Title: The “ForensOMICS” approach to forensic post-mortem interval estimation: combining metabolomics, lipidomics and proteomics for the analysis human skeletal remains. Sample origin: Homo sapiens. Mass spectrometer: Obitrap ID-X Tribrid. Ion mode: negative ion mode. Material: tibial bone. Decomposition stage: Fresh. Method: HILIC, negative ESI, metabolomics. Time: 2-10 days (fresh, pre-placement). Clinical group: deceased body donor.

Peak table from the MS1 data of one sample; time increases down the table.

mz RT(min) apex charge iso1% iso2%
787.571 6.45 1.1e5 1 53 -
861.541 6.45 1.0e5 1 76 37
867.513 6.45 7.6e4 - - -
747.303 6.45 6.2e4 - - -
670.459 6.45 3.8e4 - - -
783.595 6.46 1.1e5 1 53 -
807.520 6.46 8.8e4 1 43 -
561.393 6.46 5.1e4 1 51 -
805.521 6.47 2.0e5 - - -
823.589 6.47 9.9e4 - - -
946.510 6.47 8.8e4 - - -
1079.836 6.47 4.9e4 - - -
687.429 6.47 4.3e4 - - -
625.259 6.47 3.8e4 - - -
863.621 6.48 7.2e4 - - -
837.606 6.50 7.5e4 - - -
1014.496 6.50 4.0e4 - - -
494.150 6.50 3.9e4 - - -
859.627 6.51 1.7e5 1 60 -
999.726 6.51 1.7e5 - - -
821.573 6.51 7.3e4 1 77 -
536.197 6.51 5.2e4 - - -
1081.481 6.51 4.9e4 - - -
907.645 6.51 4.8e4 1 76 -
841.618 6.51 4.0e4 - - -
844.528 6.52 1.5e5 1 47 15
864.624 6.52 3.8e4 - - -
717.528 6.53 1.3e5 1 58 -
894.544 6.53 6.4e4 1 59 -
1027.752 6.53 3.8e4 - - -
760.554 6.54 6.8e4 - - -
633.507 6.54 6.7e4 1 36 -
853.582 6.54 5.4e4 1 54 -
765.549 6.54 4.3e4 1 48 -
655.361 6.54 4.0e4 - - -
912.515 6.54 4.0e4 - - -
885.603 6.55 1.7e5 1 64 -
778.588 6.55 7.7e4 - - -
877.597 6.55 7.2e4 1 71 -
727.532 6.55 6.7e4 1 47 -
790.587 6.55 6.0e4 - - -
753.511 6.55 5.6e4 1 51 -
953.590 6.55 5.2e4 1 59 -
684.337 6.55 5.1e4 - - -
813.587 6.55 4.9e4 - - -
801.585 6.55 4.8e4 - - -
1149.888 6.55 4.2e4 1 78 -
1051.720 6.55 3.7e4 - - -
737.554 6.56 8.2e4 1 56 -
841.565 6.57 1.6e5 1 47 -
725.518 6.57 1.2e5 1 55 -
748.503 6.57 5.7e4 - - -
671.499 6.57 4.2e4 1 60 -
466.300 6.58 4.8e4 - - -
852.572 6.59 1.1e5 - - -
535.471 6.59 7.4e4 1 42 -
775.583 6.60 1.3e5 - - -
1000.730 6.60 1.1e5 - - -
451.377 6.60 1.0e5 - - -
755.561 6.60 6.7e4 1 58 -
909.553 6.60 5.3e4 1 59 -
904.616 6.60 3.9e4 - - -
1025.745 6.61 1.1e5 1 67 -
911.619 6.61 8.6e4 1 53 -
815.600 6.61 6.2e4 - - -
759.517 6.61 5.7e4 1 59 -
737.427 6.61 5.3e4 1 49 -
517.297 6.61 5.3e4 - - -
710.553 6.61 4.7e4 - - -
879.609 6.61 4.2e4 - - -
613.421 6.62 3.7e4 1 57 -
775.530 6.63 1.7e5 - - -
846.642 6.63 9.1e4 - - -
960.681 6.63 6.5e4 - - -
864.655 6.63 6.5e4 - - -
903.613 6.63 5.8e4 - - -
640.441 6.63 5.0e4 - - -
724.607 6.63 4.8e4 1 74 -
667.513 6.63 4.2e4 - - -
844.412 6.63 4.0e4 1 65 -
751.533 6.64 8.3e4 1 55 -
843.516 6.64 5.1e4 - - -
972.702 6.64 4.4e4 - - -
985.741 6.65 6.3e4 - - -
779.528 6.65 5.5e4 1 45 -
873.666 6.65 5.2e4 1 69 -
741.505 6.65 3.8e4 - - -
773.516 6.66 1.2e5 1 61 -
653.461 6.66 8.0e4 1 49 -
749.556 6.66 7.2e4 - - -
696.503 6.66 5.5e4 - - -
702.542 6.66 4.8e4 - - -
731.329 6.66 4.1e4 - - -
849.566 6.67 6.8e4 1 50 -
890.675 6.67 4.6e4 - - -
1077.737 6.67 4.0e4 - - -
924.678 6.68 4.8e4 - - -
767.600 6.69 2.0e5 1 54 17
775.949 6.69 4.6e4 2 105 -
1035.726 6.69 4.7e4 - - -
801.546 6.70 1.6e5 - - -
923.675 6.70 9.7e4 - - -
726.384 6.70 9.4e4 - - -
792.528 6.70 8.7e4 1 54 38
593.440 6.70 8.1e4 1 56 -
837.604 6.70 6.5e4 - - -
412.121 6.70 6.0e4 - - -
625.465 6.70 4.9e4 - - -
878.645 6.70 4.4e4 - - -
1006.518 6.71 7.0e4 1 56 -
1000.500 6.71 4.5e4 1 75 -
1074.505 6.71 3.9e4 1 63 -
938.530 6.72 1.8e5 1 49 17
829.616 6.72 1.4e5 1 60 -
811.624 6.72 1.0e5 1 38 -
932.513 6.72 6.0e4 - - -
908.629 6.72 5.2e4 - - -
860.515 6.72 4.5e4 1 61 -
854.519 6.72 4.4e4 - - -
903.653 6.72 4.1e4 - - -
819.548 6.72 3.7e4 - - -
822.614 6.73 1.2e5 - - -
783.560 6.75 5.2e4 1 50 -
593.487 6.76 1.8e5 1 43 -
821.611 6.76 1.8e5 - - -
708.612 6.76 1.5e5 1 48 -
859.585 6.76 5.9e4 1 64 -
869.532 6.76 5.5e4 - - -
858.645 6.76 4.7e4 - - -
395.264 6.76 4.1e4 - - -
598.503 6.77 8.0e4 - - -
1061.743 6.77 7.5e4 1 55 -
573.473 6.77 6.4e4 - - -
698.583 6.77 5.6e4 1 44 43
508.471 6.77 5.5e4 - - -
859.627 6.78 1.8e5 1 66 -
762.582 6.78 1.3e5 - - -
986.698 6.78 8.8e4 - - -
847.586 6.78 5.8e4 1 62 -
847.627 6.79 1.6e5 - - -
667.513 6.79 1.1e5 - - -
853.635 6.79 5.8e4 1 43 -
1024.731 6.79 5.5e4 - - -
905.627 6.79 5.4e4 1 71 -
727.387 6.79 5.1e4 - - -
869.645 6.79 4.8e4 - - -
1017.680 6.79 4.8e4 1 95 -
889.635 6.79 4.4e4 - - -
885.603 6.80 1.4e5 1 55 -
812.546 6.80 8.4e4 1 62 -
896.559 6.80 7.3e4 1 59 -
953.591 6.80 4.6e4 1 49 -
879.535 6.81 1.2e5 1 58 -
584.487 6.81 6.8e4 1 47 -
734.531 6.81 5.1e4 1 68 58
1015.509 6.81 4.1e4 - - -
739.549 6.82 1.7e5 1 44 41
995.763 6.82 1.3e5 1 29 -
821.640 6.82 1.1e5 - - -
879.654 6.82 1.1e5 1 50 -
757.559 6.82 8.2e4 - - -
848.630 6.82 8.2e4 - - -
959.678 6.82 7.5e4 - - -
947.522 6.82 7.2e4 1 57 -
809.574 6.82 7.0e4 1 47 -
1021.526 6.82 6.0e4 1 45 -
875.523 6.82 4.9e4 1 42 -
599.326 6.82 4.8e4 - - -
469.127 6.82 4.4e4 - - -
689.553 6.83 1.6e5 1 34 -
953.539 6.83 1.3e5 1 44 -
807.537 6.83 5.2e4 1 81 40
771.575 6.83 4.7e4 1 62 -
668.516 6.83 4.7e4 - - -
1059.728 6.83 4.4e4 - - -
877.639 6.84 6.9e4 - - -
905.667 6.85 1.1e5 1 65 -
853.593 6.85 4.9e4 1 73 -
941.591 6.86 7.2e4 1 70 -
644.379 6.86 6.4e4 - - -
674.501 6.86 4.9e4 - - -
799.531 6.86 4.7e4 - - -
624.518 6.86 4.4e4 - - -
619.503 6.87 1.6e5 1 42 -
863.562 6.87 9.0e4 1 59 -
911.619 6.88 9.0e4 1 57 -
692.475 6.88 5.0e4 - - -
841.636 6.88 4.9e4 1 76 -
681.528 6.89 2.1e5 1 43 -
739.537 6.89 7.1e4 - - -
903.613 6.89 6.9e4 1 58 -
606.321 6.89 6.9e4 - - -
534.486 6.89 5.4e4 - - -
900.624 6.90 8.1e4 - - -
827.563 6.90 6.7e4 - - -
758.563 6.90 4.5e4 - - -
714.505 6.90 4.2e4 - - -
563.429 6.91 7.2e4 1 51 -
967.605 6.91 5.1e4 1 49 -
764.541 6.93 1.5e5 1 60 17
899.620 6.93 1.2e5 - - -
985.694 6.93 9.8e4 - - -
949.733 6.93 4.8e4 - - -
971.707 6.93 4.4e4 1 70 -
706.596 6.94 5.7e4 - - -
439.352 6.94 4.8e4 - - -
1025.248 6.95 1.5e5 1 95 87
439.281 6.95 6.3e4 - - -
907.683 6.95 6.3e4 - - -
813.545 6.95 4.9e4 - - -
821.573 6.95 3.9e4 1 65 -
897.553 6.96 1.9e5 1 42 16
766.587 6.96 1.1e5 - - -
929.630 6.96 4.3e4 1 57 -
683.543 6.96 7.4e4 1 56 -
959.522 6.96 4.9e4 - - -
751.549 6.96 4.8e4 - - -
753.547 6.97 1.7e5 - - -
923.675 6.97 9.5e4 - - -
891.535 6.97 6.0e4 1 48 -
783.570 6.97 4.9e4 - - -
1033.711 6.97 4.9e4 - - -
1033.528 6.97 4.2e4 - - -
839.619 6.97 4.2e4 - - -
833.570 6.97 4.0e4 - - -
753.586 6.98 9.6e4 1 50 -
810.568 6.98 8.9e4 1 38 -
965.540 6.98 7.6e4 1 57 -
701.553 6.99 5.7e4 1 64 -
790.556 7.01 1.4e5 1 63 16
775.595 7.01 7.9e4 - - -
811.627 7.01 7.0e4 1 46 -
637.321 7.01 3.8e4 - - -
772.546 7.02 5.1e4 - - -
924.678 7.02 5.0e4 - - -
858.645 7.02 4.2e4 - - -
607.323 7.02 3.9e4 - - -
871.652 7.03 6.5e4 - - -
1018.683 7.03 5.2e4 - - -
668.516 7.04 1.5e5 - - -
789.585 7.04 1.4e5 1 42 -
772.374 7.04 1.2e5 1 59 29
445.258 7.04 1.2e5 - - -
809.574 7.04 9.8e4 - - -
560.347 7.04 7.7e4 - - -
650.366 7.04 6.3e4 - - -
776.598 7.04 4.4e4 - - -
971.710 7.04 4.2e4 - - -
605.334 7.04 4.0e4 - - -
477.341 7.04 3.8e4 - - -
608.319 7.04 3.7e4 - - -
847.587 7.05 9.4e4 1 49 -
730.327 7.05 6.5e4 - - -
869.649 7.05 6.0e4 - - -
404.289 7.06 4.3e4 - - -
683.311 7.06 4.0e4 - - -
943.602 7.06 3.7e4 1 68 -
681.528 7.07 1.5e5 1 40 -
876.621 7.07 7.6e4 - - -
905.626 7.07 5.3e4 - - -
736.547 7.07 4.8e4 - - -
530.368 7.09 1.4e5 - - -
875.617 7.10 1.3e5 - - -
606.508 7.10 8.7e4 1 60 -
941.590 7.10 8.2e4 1 47 -
561.301 7.10 6.6e4 - - -
623.498 7.10 6.3e4 - - -
730.544 7.10 4.6e4 - - -
586.324 7.10 4.5e4 - - -
906.629 7.10 4.5e4 - - -
755.545 7.10 4.1e4 - - -
576.861 7.10 4.1e4 - - -
442.892 7.10 4.0e4 - - -
556.492 7.11 1.8e5 1 39 -
546.463 7.11 1.5e5 1 47 34
861.602 7.11 1.3e5 1 49 -
1011.708 7.11 1.1e5 1 64 -
998.709 7.11 1.0e5 - - -
596.479 7.11 9.5e4 - - -
573.482 7.11 8.8e4 1 49 -
534.282 7.11 7.6e4 - - -
431.190 7.11 7.4e4 1 41 -
553.493 7.11 7.0e4 - - -
582.878 7.11 6.0e4 - - -
1031.736 7.11 5.8e4 - - -
787.596 7.11 5.7e4 - - -
440.886 7.11 5.4e4 - - -
836.591 7.11 5.2e4 - - -
1026.742 7.11 5.1e4 1 90 -
827.566 7.11 4.9e4 - - -
931.643 7.11 4.7e4 - - -
1015.703 7.11 4.6e4 - - -
858.627 7.11 4.5e4 - - -
1020.691 7.11 4.3e4 - - -
588.895 7.11 4.2e4 - - -
890.634 7.11 3.9e4 - - -
903.652 7.11 3.8e4 - - -
378.916 7.12 2.0e5 - - -
485.271 7.12 1.8e5 1 49 -
996.697 7.12 8.5e4 - - -
380.271 7.12 7.5e4 - - -
1024.724 7.12 5.8e4 - - -
536.279 7.12 4.7e4 - - -
871.595 7.12 4.0e4 - - -
421.297 7.13 1.4e5 1 27 -
514.891 7.13 1.1e5 - - -
825.606 7.13 1.1e5 1 57 -
379.277 7.14 1.9e5 - - -
931.684 7.14 1.9e5 1 65 -
909.659 7.14 1.9e5 1 87 -
761.515 7.14 1.8e5 1 43 19
1005.718 7.14 1.5e5 1 100 -
925.651 7.14 1.5e5 1 73 76
841.592 7.14 1.4e5 - - -
851.621 7.14 1.3e5 1 65 -
952.669 7.14 1.3e5 - - -
901.636 7.14 1.3e5 1 66 -
815.574 7.14 1.3e5 - - -
745.559 7.14 1.2e5 - - -
951.662 7.14 1.1e5 - - -
1017.680 7.14 8.6e4 - - -
775.531 7.14 8.2e4 - - -
545.313 7.14 8.0e4 - - -
970.697 7.14 7.9e4 - - -
520.908 7.14 7.7e4 - - -
1043.696 7.14 6.9e4 1 74 -
881.627 7.14 6.8e4 - - -
908.644 7.14 6.3e4 - - -
445.219 7.14 6.3e4 - - -
1013.700 7.14 5.8e4 - - -
377.299 7.14 5.5e4 - - -
1009.694 7.14 5.5e4 - - -
362.939 7.14 5.4e4 - - -
1019.734 7.14 5.0e4 - - -
1151.904 7.14 4.9e4 1 76 -
1065.776 7.14 4.7e4 1 72 -
737.552 7.14 4.5e4 - - -
814.558 7.14 4.5e4 - - -
934.659 7.14 4.4e4 - - -
1029.725 7.14 4.3e4 1 84 -
960.673 7.14 4.2e4 - - -
1055.748 7.14 4.0e4 1 88 -
904.611 7.14 3.9e4 - - -
811.586 7.14 3.8e4 - - -
741.549 7.14 3.8e4 - - -
898.621 7.14 3.8e4 - - -
899.621 7.15 2.1e5 1 59 -
569.334 7.15 2.1e5 1 44 -
973.696 7.15 2.0e5 1 60 -
997.706 7.15 1.7e5 - - -
939.701 7.15 1.6e5 1 61 49
984.731 7.15 1.6e5 1 43 -
907.683 7.15 1.6e5 1 55 -
967.687 7.15 1.5e5 1 59 50
865.636 7.15 1.5e5 1 67 -
894.671 7.15 1.4e5 - - -
1008.733 7.15 1.4e5 - - -
883.640 7.15 1.3e5 1 80 -
812.578 7.15 1.2e5 1 44 -
699.538 7.15 1.2e5 1 54 -
842.595 7.15 1.2e5 1 58 -
978.684 7.15 1.2e5 - - -
405.302 7.15 1.1e5 - - -
746.571 7.15 1.1e5 - - -
971.688 7.15 1.1e5 - - -
993.703 7.15 1.1e5 1 76 107
452.920 7.15 1.1e5 - - -
681.504 7.15 1.1e5 - - -
855.608 7.15 1.0e5 1 63 -
626.534 7.15 1.0e5 1 42 -
955.605 7.15 1.0e5 1 58 -
1039.758 7.15 9.9e4 1 88 -
857.621 7.15 9.4e4 - - -
913.677 7.15 9.4e4 1 57 -
795.591 7.15 9.0e4 - - -
616.504 7.15 8.9e4 - - -
882.629 7.15 8.4e4 - - -
689.510 7.15 7.8e4 - - -
868.611 7.15 7.4e4 - - -
1025.736 7.15 6.8e4 - - -
683.503 7.15 6.7e4 1 55 -
754.549 7.15 6.7e4 - - -
875.658 7.15 6.6e4 - - -
1015.743 7.15 6.1e4 - - -
377.242 7.15 5.6e4 - - -
1022.710 7.15 5.5e4 - - -
916.691 7.15 5.2e4 - - -
716.528 7.15 5.1e4 - - -
505.349 7.15 5.1e4 - - -
890.677 7.15 5.0e4 - - -
588.474 7.15 4.9e4 - - -
1032.737 7.15 4.8e4 - - -
852.580 7.15 4.8e4 - - -
983.679 7.15 4.5e4 1 73 -
878.510 7.15 4.4e4 - - -
810.523 7.15 4.3e4 - - -
1059.728 7.15 4.2e4 - - -
839.617 7.15 4.1e4 - - -
643.524 7.15 3.9e4 - - -
460.308 7.15 3.8e4 - - -
